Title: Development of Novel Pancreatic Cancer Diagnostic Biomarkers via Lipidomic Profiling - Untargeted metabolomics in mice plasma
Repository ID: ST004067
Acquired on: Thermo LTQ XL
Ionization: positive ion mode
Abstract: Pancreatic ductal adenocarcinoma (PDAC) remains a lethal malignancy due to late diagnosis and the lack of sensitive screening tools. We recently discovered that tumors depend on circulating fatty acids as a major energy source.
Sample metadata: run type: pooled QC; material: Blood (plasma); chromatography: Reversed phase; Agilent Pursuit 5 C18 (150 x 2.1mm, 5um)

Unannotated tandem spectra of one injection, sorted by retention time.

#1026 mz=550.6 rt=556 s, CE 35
256.2 100
284.3 29
228.2 17
257.3 4
285.4 2
532.7 2
531.6 2
282.4 2

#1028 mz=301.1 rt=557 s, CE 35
245.0 100
283.2 16
282.2 12
170.8 11
246.1 5
255.1 5
238.3 3
268.0 3
269.1 3
242.7 2
241.2 2
258.4 2
239.3 2

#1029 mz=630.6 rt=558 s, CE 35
612.7 100
264.3 33
613.8 15
390.5 6

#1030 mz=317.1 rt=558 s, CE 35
298.4 100
259.1 71
257.2 54
299.3 52
285.2 47
275.1 44
245.0 30
105.9 24
271.1 18
231.1 18
281.0 15
258.4 14
227.1 13
289.2 12

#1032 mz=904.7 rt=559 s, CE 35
835.7 100
623.6 77
836.7 45
621.6 45
624.6 27
622.6 21
601.6 16
599.6 10
600.8 5
602.7 5
625.6 5

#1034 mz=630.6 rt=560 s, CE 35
612.7 100
264.3 36
613.8 11
390.4 4
282.3 2

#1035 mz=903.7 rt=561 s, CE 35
835.8 100
623.6 90
621.6 61
835.1 30
624.7 28
622.8 27
601.6 23
599.6 12
602.6 9
600.8 6
836.8 5
833.7 4
884.9 4
776.7 2

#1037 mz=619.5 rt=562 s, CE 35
600.7 100
481.6 73
601.7 58
290.2 45
587.6 43
586.5 43
480.7 35
333.3 29
559.6 29
286.3 28
262.2 28
354.5 23
361.0 23
463.7 20

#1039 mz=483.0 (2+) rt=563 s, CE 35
826.0 100
826.9 48
828.0 11
464.9 10
414.3 7
465.7 6
426.8 6
286.3 4
140.0 4
451.4 3
413.4 2
283.1 2
450.3 2
439.6 2

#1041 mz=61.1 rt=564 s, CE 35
61.0 100

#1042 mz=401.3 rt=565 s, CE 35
298.3 100
311.4 48
299.3 25
238.2 13
312.4 11
383.3 4
341.4 4
239.3 3
266.3 2

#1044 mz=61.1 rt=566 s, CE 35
61.0 100

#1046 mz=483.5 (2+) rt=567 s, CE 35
825.9 100
826.9 53
827.9 13
464.9 7
465.6 5
413.5 4
426.7 4
466.4 3
140.0 3
374.5 2
451.5 2
283.2 2
286.3 2
414.5 2

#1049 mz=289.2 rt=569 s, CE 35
270.3 100
271.2 43
231.1 26
105.9 25
257.2 24
229.2 11
245.1 9
219.3 8
87.9 7
268.5 7
247.1 6
246.1 5
243.2 5
244.4 4

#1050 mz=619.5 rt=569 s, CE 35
480.3 100
601.7 82
600.7 71
335.3 56
481.7 51
363.3 48
313.2 46
333.3 43
587.7 42
341.4 42
463.6 39
250.2 36
586.5 33
251.2 30

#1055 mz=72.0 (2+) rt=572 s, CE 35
72.9 100
71.9 96

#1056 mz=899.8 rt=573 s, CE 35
881.8 100
601.6 86
599.6 71
882.8 56
602.6 29
600.7 24
643.6 10
863.8 10
864.8 5
603.6 5
349.3 4
339.4 4
839.8 3
644.7 3

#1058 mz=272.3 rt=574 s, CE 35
255.2 100
254.2 66
84.9 16
229.0 11
253.2 9
96.9 8
211.1 6
213.1 6
239.2 6
215.1 6
201.0 6
235.0 5
226.7 4
98.8 4

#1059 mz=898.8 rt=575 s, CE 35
881.8 100
601.6 74
599.6 58
643.7 11
863.8 9
603.7 4
839.8 3
349.4 3
339.4 2

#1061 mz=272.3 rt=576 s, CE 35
255.2 100
254.4 83
253.2 17
84.9 16
97.0 12
229.1 11
213.1 10
215.1 8
211.2 7
227.1 7
197.0 7
82.9 6
230.3 5
201.0 5

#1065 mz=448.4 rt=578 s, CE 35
415.4 100
416.4 34
286.4 26
391.3 18
417.5 12
387.4 12
429.4 9
431.5 8
430.5 8
389.5 7
388.9 7
361.4 7
403.4 6
333.2 6

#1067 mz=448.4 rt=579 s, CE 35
415.4 100
416.4 36
286.3 33
391.5 14
387.3 14
389.3 13
429.5 8
375.1 6
431.2 6
210.2 6
347.4 6
417.4 6
405.3 6
390.9 5

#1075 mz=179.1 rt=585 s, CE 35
119.0 100
161.0 51
179.0 25
119.9 17
151.0 12
134.8 11
137.0 10
102.9 9
152.0 9
133.0 8
116.9 7
120.9 6
165.0 6
160.0 6

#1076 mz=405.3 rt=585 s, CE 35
373.3 100
360.4 31
347.4 27
345.2 21
387.4 10
363.4 8
333.4 8
359.4 6
348.3 6
346.3 6
179.1 4
303.3 4
151.0 4
386.5 3

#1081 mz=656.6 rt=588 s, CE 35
401.4 100
429.4 29
402.4 19
373.3 18
298.3 11
415.4 6
430.5 5
387.3 4
286.3 4
374.3 3
403.4 3
326.3 3
371.1 3
270.3 2

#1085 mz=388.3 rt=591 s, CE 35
371.3 100
284.4 72
370.3 47
369.4 43
303.3 42
283.8 41
218.3 40
343.3 37
285.2 29
357.2 28
355.3 28
329.3 27
344.9 20
327.5 20

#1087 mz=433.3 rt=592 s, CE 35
401.3 100
179.0 4

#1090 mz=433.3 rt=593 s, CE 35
401.3 100
179.0 4

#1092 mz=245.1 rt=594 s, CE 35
185.0 100
227.2 59
226.2 51
213.1 42
203.1 40
176.9 34
187.0 33
171.0 30
84.9 18
201.2 16
188.9 15
175.1 13
209.3 12
202.2 12

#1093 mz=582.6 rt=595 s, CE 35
564.8 100
564.1 36
282.3 24
254.3 21
550.7 20
522.6 15
284.4 14
285.3 13
311.3 12
286.4 10
298.3 9
295.2 9
267.3 6
312.4 5

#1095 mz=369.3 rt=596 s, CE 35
309.3 100
311.3 51
161.0 34
243.2 31
301.1 28
257.3 26
310.4 22
233.2 20
203.2 19
189.1 18
215.2 17
273.2 16
134.9 15
259.3 15

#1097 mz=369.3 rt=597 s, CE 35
309.3 100
311.3 56
310.5 28
243.2 27
301.3 19
257.3 17
161.0 16
259.3 14
189.2 13
135.0 13
233.2 13
149.1 12
203.2 12
147.0 12

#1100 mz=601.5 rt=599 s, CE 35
466.6 100
508.6 61
467.7 10
509.7 6
286.4 3
284.2 2

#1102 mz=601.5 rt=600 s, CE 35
466.6 100
508.6 61
467.6 11
509.7 7
284.2 3

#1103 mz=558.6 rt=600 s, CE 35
273.2 100
286.3 78
541.6 54
335.5 45
527.5 44
540.5 43
499.6 41
287.4 39
333.4 29
272.2 28
539.5 27
431.4 25
490.9 24
300.8 24

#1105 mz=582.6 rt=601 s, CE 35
564.7 100
564.0 25
282.3 24
254.2 20
550.7 17
522.7 12
311.3 8
285.3 7
298.4 6
523.5 6
295.2 6
284.3 6
267.1 6
286.4 5

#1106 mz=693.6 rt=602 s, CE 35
325.3 100
467.7 55
439.6 35
495.7 34
466.6 28
438.6 20
468.6 13
494.7 12
414.4 12
326.3 9
520.7 8
440.6 8
496.8 7
413.3 6

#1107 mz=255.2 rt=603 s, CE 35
237.1 100
219.3 30
223.1 23
238.4 19
213.2 15
195.0 15
236.2 13
222.2 10
209.2 8
212.4 8
149.0 8
171.0 7
161.0 6
108.8 6

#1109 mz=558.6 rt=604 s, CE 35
286.3 100
499.4 100
541.5 94
527.6 91
335.4 82
273.3 70
307.4 69
539.4 69
525.5 65
515.6 62
264.4 52
287.4 50
540.5 46
526.5 45

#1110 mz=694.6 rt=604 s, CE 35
325.2 100
326.3 19
468.7 9
467.6 8
495.7 6
439.6 5
440.6 5
327.3 4
520.7 4
675.7 4
496.7 3
466.8 3
676.9 3
523.9 3

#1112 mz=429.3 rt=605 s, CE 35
326.4 100
266.3 23
327.5 16
267.4 4
294.4 4
369.5 3
411.3 2

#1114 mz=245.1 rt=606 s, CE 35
185.0 100
227.2 65
226.4 65
213.0 57
187.0 49
203.1 48
170.9 46
177.0 42
201.1 28
175.0 24
189.2 20
201.9 17
85.0 15
217.2 14

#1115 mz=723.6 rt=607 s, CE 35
705.8 100
706.9 34
664.6 22
585.6 15
468.7 13
472.7 11
286.3 11
470.7 11
625.0 9
495.7 9
625.8 8
497.8 8
467.8 8
496.6 8

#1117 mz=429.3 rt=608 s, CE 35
326.3 100
266.3 22
327.5 18
267.3 4
294.4 3
369.3 3
411.2 2

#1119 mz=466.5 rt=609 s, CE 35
433.4 100
447.4 77
448.6 45
407.4 44
242.3 34
449.6 30
434.5 29
435.5 19
429.3 17
403.4 16
363.5 16
421.3 15
406.5 15
419.4 14

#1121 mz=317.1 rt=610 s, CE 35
298.4 100
299.3 67
259.1 57
257.2 43
285.2 36
275.2 33
271.3 29
105.9 19
227.0 17
245.2 12
256.2 12
231.2 11
273.2 9
215.1 9

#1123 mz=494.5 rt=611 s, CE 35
270.3 100
298.3 35
242.2 24
271.3 15
475.5 11
433.4 9
461.4 9
435.3 9
476.5 7
299.3 6
451.4 5
312.4 5
463.5 4
284.4 4

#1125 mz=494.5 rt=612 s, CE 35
270.3 100
298.3 33
242.3 21
271.3 16
475.4 8
461.4 8
299.5 7
433.3 6
312.3 6
463.4 6
434.9 5
326.5 5
476.6 5
243.2 4

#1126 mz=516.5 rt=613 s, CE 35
258.2 100
498.6 42
259.2 42
499.6 26
286.5 17
429.5 14
179.0 14
278.3 14
497.5 12
445.4 10
455.5 8
233.1 8
485.5 8
483.4 8

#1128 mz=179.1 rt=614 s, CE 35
118.9 100
161.0 45
179.1 24
137.0 14
120.0 13
123.0 9
120.9 8
149.9 8
147.1 8
151.0 7
160.0 6
109.0 6
103.0 5
117.0 5

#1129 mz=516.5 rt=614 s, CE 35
258.2 100
259.2 48
498.6 44
499.6 25
286.3 22
497.5 16
179.0 14
457.5 13
278.4 12
429.5 10
184.9 10
485.5 9
473.6 9
447.5 8

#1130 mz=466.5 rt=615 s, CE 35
448.6 100
433.4 86
447.4 57
407.4 46
449.7 43
242.4 40
256.3 25
435.5 24
405.4 19
270.3 16
408.5 15
434.5 15
284.2 14
266.3 14

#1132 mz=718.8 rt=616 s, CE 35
466.6 100
494.6 100
522.7 36
495.7 30
467.6 29
523.8 12
492.7 8
464.6 7
520.7 3
270.3 3
699.7 3

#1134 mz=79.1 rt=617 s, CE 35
78.8 100

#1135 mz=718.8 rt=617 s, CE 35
466.6 100
494.7 94
467.7 34
522.7 31
495.7 30
523.8 12
493.8 11
492.7 10
464.7 8
520.7 3
270.3 2

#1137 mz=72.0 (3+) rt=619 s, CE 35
72.0 100
72.9 73

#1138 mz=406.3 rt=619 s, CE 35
373.3 100
360.4 97
347.2 38
375.4 35
345.2 32
258.3 31
374.3 31
351.5 27
361.3 18
387.4 14
333.3 11
363.4 11
388.5 9
349.3 9

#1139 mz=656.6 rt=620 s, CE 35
401.4 100
429.4 25
373.3 22
402.4 19
298.3 8
430.4 5
415.4 5
403.4 4
286.5 3
387.4 3
374.3 3
326.2 2

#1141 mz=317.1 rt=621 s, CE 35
298.3 100
299.2 65
259.2 57
257.2 54
285.2 50
106.0 39
275.1 37
271.3 27
245.1 18
273.1 17
249.2 14
226.9 13
215.1 11
256.2 11

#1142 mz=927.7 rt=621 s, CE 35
671.6 100
599.6 55
645.6 54
672.6 32
577.6 21
646.6 19
600.6 14
351.2 14
908.9 8
578.6 7
649.7 7
623.6 5
597.6 4
647.7 4

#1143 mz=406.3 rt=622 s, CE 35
360.3 100
373.3 67
258.3 29
375.3 29
374.3 27
345.3 27
347.3 25
361.3 20
351.5 20
272.2 11
363.4 10
333.3 10
387.4 9
349.4 8

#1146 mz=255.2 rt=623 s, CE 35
237.2 100
219.2 27
238.3 17
213.1 17
223.1 17
236.1 15
195.1 14
148.9 10
209.2 9
199.1 8
197.0 7
171.0 7
157.0 6
222.2 6

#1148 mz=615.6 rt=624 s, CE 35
480.6 100
522.6 44
481.7 15
523.7 7
377.4 7
286.4 4
329.0 4
284.3 3
405.5 2
546.4 2

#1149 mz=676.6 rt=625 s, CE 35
391.2 100
657.7 40
584.7 35
542.6 34
390.5 18
593.2 15
629.4 15
643.8 15
658.8 13
660.0 13
644.7 12
279.0 11
616.8 11
615.9 10

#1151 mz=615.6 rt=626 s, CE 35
480.7 100
522.6 48
481.7 15
523.6 8
377.5 4
286.4 4
284.1 3
329.1 3
405.5 3

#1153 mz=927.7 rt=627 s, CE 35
671.6 100
645.6 54
599.5 50
672.7 29
351.3 20
577.7 17
646.7 16
600.6 15
649.6 10
908.9 8
578.7 6
623.6 6
597.6 3
910.1 3

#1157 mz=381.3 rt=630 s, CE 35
363.4 100
321.2 45
349.3 44
339.1 31
345.5 25
348.5 21
362.4 17
335.5 15
313.2 14
270.4 13
324.3 13
245.1 13
306.9 11
267.1 11

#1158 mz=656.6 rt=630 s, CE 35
401.3 100
429.4 24
373.4 19
402.4 15
298.3 8
430.5 5
403.4 5
415.4 4
286.4 3
374.5 3
371.3 2
387.5 2
326.3 2

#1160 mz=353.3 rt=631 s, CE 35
335.4 100
321.3 47
216.9 37
226.9 29
311.2 29
317.4 28
307.4 27
274.9 23
285.0 19
334.3 18
198.2 18
296.2 17
277.1 16
320.1 14

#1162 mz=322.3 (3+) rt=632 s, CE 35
413.7 100
474.8 65
298.3 52
303.2 21
291.2 16
267.1 15
305.2 14
289.2 13
279.0 13
426.7 13
281.2 13
475.6 12
263.2 11
249.2 9

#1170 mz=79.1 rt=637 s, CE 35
79.1 100
78.0 31

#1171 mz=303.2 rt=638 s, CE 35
273.2 100
287.2 67
212.2 28
259.1 23
245.2 20
262.3 16
236.9 14
243.0 12
165.0 12
263.1 10
272.5 10
261.2 10
277.5 10
244.2 10

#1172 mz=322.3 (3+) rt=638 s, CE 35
413.7 100
474.7 41
298.1 33
303.3 18
281.0 14
289.3 12
291.3 10
305.3 10
426.4 9
279.3 9
267.2 9
277.2 7
249.1 6
261.1 6

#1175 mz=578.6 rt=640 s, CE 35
284.3 100
256.2 75
285.4 5
257.3 3
560.7 3
310.3 2
559.6 2

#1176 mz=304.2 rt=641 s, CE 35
245.0 100
287.0 55
243.1 47
273.2 46
271.2 33
285.2 25
259.2 24
261.0 24
246.1 17
213.2 16
247.1 15
212.3 15
272.3 14
257.3 13

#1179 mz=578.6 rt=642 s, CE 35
284.3 100
256.2 79
285.3 5
257.2 4

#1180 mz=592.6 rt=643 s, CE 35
256.2 100
284.3 25
228.2 16
574.7 4
573.6 4
559.7 2
575.4 2

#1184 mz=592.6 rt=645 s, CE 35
256.3 100
284.4 31
228.3 21
573.6 3
575.5 3
574.7 2
559.6 2

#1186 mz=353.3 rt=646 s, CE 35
335.4 100
321.3 72
307.3 52
216.9 49
275.0 40
311.2 30
198.2 26
226.9 26
277.0 25
285.0 22
334.5 20
293.3 19
310.4 17
279.3 12

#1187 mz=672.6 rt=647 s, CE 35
393.4 100
281.2 94
413.4 74
654.7 46
415.4 42
402.4 38
416.4 37
655.8 36
430.5 36
388.4 35
401.4 30
653.6 24
429.5 22
387.4 22

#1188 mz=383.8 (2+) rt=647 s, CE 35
367.1 100
316.5 13
368.0 7
327.1 3
338.4 2

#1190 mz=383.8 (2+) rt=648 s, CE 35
367.0 100
316.5 16
327.2 4
365.2 2
325.3 2
351.1 2

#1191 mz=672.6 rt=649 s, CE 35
393.5 100
413.4 82
281.2 78
654.8 57
416.4 34
402.4 28
388.5 27
394.4 21
401.4 20
430.6 20
415.5 19
611.7 19
653.7 19
414.3 16

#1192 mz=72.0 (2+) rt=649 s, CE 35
72.9 100
71.9 30

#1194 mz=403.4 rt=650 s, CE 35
299.4 100
385.1 90
371.2 56
298.3 44
209.0 38
300.3 23
335.2 18
386.4 18
268.3 15
345.2 13
303.3 13
238.2 13
343.3 13
361.1 12

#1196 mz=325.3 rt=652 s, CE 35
283.1 100
265.2 18
307.3 17
293.3 6
306.5 5
289.2 4
247.3 4
266.3 3
185.2 3
292.4 3
256.8 2
267.1 2
199.1 2

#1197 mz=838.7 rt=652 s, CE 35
778.7 100
779.7 43
654.8 15
777.9 14
655.8 9
654.0 2
780.7 2

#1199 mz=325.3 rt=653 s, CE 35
283.1 100
265.2 16
307.3 15
293.3 6
266.2 3
267.2 3
247.3 3
289.3 3
279.2 3
292.4 3
257.1 2
306.2 2

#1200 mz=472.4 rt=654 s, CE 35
360.4 100
176.0 29
361.4 22
233.2 17
400.4 16
401.5 16
248.1 14
427.4 9
240.3 9
441.5 8
453.4 8
286.3 7
191.1 7
162.0 6

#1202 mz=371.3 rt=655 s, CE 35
311.3 100
259.1 37
355.1 34
128.9 33
146.8 24
312.3 21
241.0 12
353.2 11
110.9 9
329.1 8
258.5 6
195.0 5
303.2 3
328.2 3

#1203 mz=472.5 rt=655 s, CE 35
360.4 100
176.0 27
361.5 22
400.5 21
401.4 17
233.2 17
248.2 14
453.4 13
240.3 12
191.0 10
162.0 8
427.5 8
402.5 7
286.2 7
